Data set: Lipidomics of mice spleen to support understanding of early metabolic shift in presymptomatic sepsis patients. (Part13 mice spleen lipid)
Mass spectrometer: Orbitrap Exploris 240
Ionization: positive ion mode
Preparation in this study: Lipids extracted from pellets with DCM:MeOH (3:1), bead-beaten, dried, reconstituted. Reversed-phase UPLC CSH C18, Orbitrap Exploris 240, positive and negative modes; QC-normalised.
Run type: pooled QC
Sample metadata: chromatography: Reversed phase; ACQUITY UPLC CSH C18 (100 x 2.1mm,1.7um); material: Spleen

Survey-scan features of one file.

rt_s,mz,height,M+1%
341,612.200,8.1e6,60
341,968.260,6.8e6,92
342,940.228,1.2e7,83
346,686.182,4.1e8,64
346,742.245,3.3e7,68
346,714.214,1.5e7,64
346,864.231,6.7e6,74
347,830.569,9.9e6,52
347,780.553,9.7e6,48
347,836.199,2.3e7,79
351,912.197,4.6e7,86
351,968.260,1.5e7,93
351,940.228,1.1e7,86
354,626.215,2.6e8,60
354,371.101,1.3e7,30
355,654.247,1.1e7,65
360,762.180,5.0e7,72
360,790.212,7.3e6,73
361,593.158,2.0e7,57
361,756.554,1.4e7,46
366,687.185,8.7e6,57
366,806.570,4.0e7,50
366,702.214,2.8e7,66
366,685.187,1.4e7,-
366,686.186,1.2e7,-
366,595.136,8.6e6,57
368,893.301,1.7e7,-
370,906.314,5.9e7,88
370,355.070,2.5e7,29
370,892.299,2.3e7,-
370,871.180,1.6e7,-
370,371.101,1.3e7,30
370,203.086,9.7e6,-
370,445.120,7.7e6,-
371,850.251,3.5e9,79
371,299.062,1.5e7,31
371,359.028,1.1e7,35
371,852.335,1.1e7,36
371,857.199,8.4e6,51
372,202.078,4.5e7,11
372,815.214,2.9e7,82
372,872.182,1.4e7,86
372,852.165,1.2e7,60
372,268.978,7.6e6,-
372,891.277,7.4e6,-
372,894.301,1.5e7,49
374,878.282,1.3e8,81
375,564.251,7.6e6,-
377,626.215,4.6e7,58
380,702.214,1.8e8,66
380,685.187,4.6e7,67
380,595.137,4.1e7,49
380,730.245,2.1e7,64
380,723.143,7.2e6,71
380,744.260,6.7e6,74
381,912.197,9.0e6,89
382,836.199,2.9e7,78
383,782.569,4.1e7,47
389,626.216,3.5e7,58
390,760.201,7.5e6,70
392,723.143,1.3e7,63
393,707.169,1.5e7,71
393,746.259,7.7e6,-
394,702.213,5.8e8,66
394,730.245,5.0e7,69
394,728.229,1.4e7,65
394,563.074,1.2e7,43
394,202.078,9.6e6,14
394,579.106,7.6e6,52
394,595.137,1.1e8,54
394,667.177,5.5e7,62
394,685.187,2.8e7,71
395,651.145,1.0e7,65
396,744.260,1.5e7,65
398,832.585,6.7e6,56
399,912.197,1.2e7,81
399,759.588,9.5e6,44
400,756.554,1.1e7,45
400,744.554,1.2e7,46
405,703.575,2.2e8,45
406,725.557,6.7e6,46
407,836.199,1.0e7,75
411,806.569,7.6e7,52
416,706.538,2.8e7,42
423,738.647,6.7e6,46
424,832.585,1.1e7,53
426,836.544,1.3e7,51
432,744.260,8.3e8,70
432,667.177,1.1e7,63
432,800.322,9.3e6,67
432,772.292,2.9e7,70
432,202.078,8.6e6,11
435,536.165,2.1e7,49
435,760.201,1.2e7,74
440,904.591,3.2e7,50
440,887.564,7.0e6,-
441,732.554,6.9e7,44
441,782.569,6.8e8,49
441,764.523,2.9e7,49
442,804.551,2.4e7,50
452,760.201,1.6e8,71
452,816.263,1.5e7,69
453,873.160,8.6e6,79
453,817.194,1.6e7,83
453,857.185,9.5e6,80
454,852.230,1.3e8,79
454,908.293,2.0e7,82
454,894.277,1.4e7,80
454,836.199,1.2e7,-
454,837.200,1.1e7,75
454,705.591,8.3e6,44
454,686.219,7.1e6,64
455,880.262,3.7e7,77
456,808.585,1.5e8,49
456,790.538,1.3e7,52
458,812.544,2.2e7,50
459,758.569,5.3e8,47
459,670.156,8.9e6,-
460,781.555,7.0e6,-
461,776.232,1.3e8,73
461,741.195,7.8e7,70
461,669.155,1.5e7,-
461,671.154,7.2e6,45
462,780.551,1.5e7,-
462,804.264,2.8e7,72
463,818.279,8.9e6,74
471,700.234,2.1e8,67
471,728.266,9.5e6,62
473,852.229,1.2e7,84
475,784.585,1.1e8,47
475,740.522,2.9e7,46
475,834.601,1.8e7,51
479,720.554,1.3e7,43
482,965.297,6.8e6,-
483,981.333,5.8e7,96
483,948.200,7.2e6,-
483,925.270,2.3e9,91
483,953.302,7.1e7,89
483,931.267,3.6e7,26
483,966.316,2.0e7,85
483,889.232,1.5e7,-
483,299.062,1.0e7,27
483,815.214,9.1e6,-
483,816.214,7.8e6,-
483,203.086,7.5e6,-
483,792.591,6.7e6,-
484,926.171,1.3e7,56
484,359.029,1.1e7,-
485,924.270,2.6e9,-
485,929.267,2.5e8,38
485,202.078,3.5e7,12
485,945.199,1.3e7,84
485,927.390,7.1e6,-
486,952.301,8.2e7,-
486,980.333,6.8e7,-
486,355.070,1.5e7,29
486,891.232,1.5e7,46
486,890.234,1.3e7,-
486,853.250,1.2e7,-
486,957.298,7.7e6,-
486,743.174,1.4e7,68
487,850.251,3.4e7,76
487,926.363,1.1e7,50
487,653.125,6.8e6,47
490,766.538,1.8e7,46
492,908.293,4.4e7,85
492,852.230,1.0e8,81
492,817.193,1.4e7,74
492,894.278,1.4e7,78
493,857.185,1.4e7,80
494,753.613,7.2e7,45
494,880.262,3.3e7,88
494,873.160,1.0e7,76
494,818.606,1.3e7,56
496,810.601,1.3e7,51
497,716.523,9.2e6,43
498,784.585,3.6e7,49
498,766.575,2.0e7,46
499,776.232,1.9e7,74
499,741.195,6.7e6,68
500,748.528,3.5e7,47
502,910.218,1.0e7,87
503,700.234,1.7e7,64
510,638.270,1.3e7,57
514,774.543,6.8e6,52
522,954.153,1.2e7,88
523,768.590,3.2e7,50
526,700.234,1.2e7,65
536,794.606,5.3e7,50
540,1104.170,1.8e7,102
540,1160.232,6.7e6,109
543,724.528,6.0e7,47
543,810.601,3.0e7,52
547,731.606,1.7e7,47
547,928.249,9.7e6,59
547,891.212,9.6e6,82
547,834.601,3.3e7,54
547,744.590,1.9e7,47
547,1044.203,1.0e7,103
552,750.543,2.8e7,46
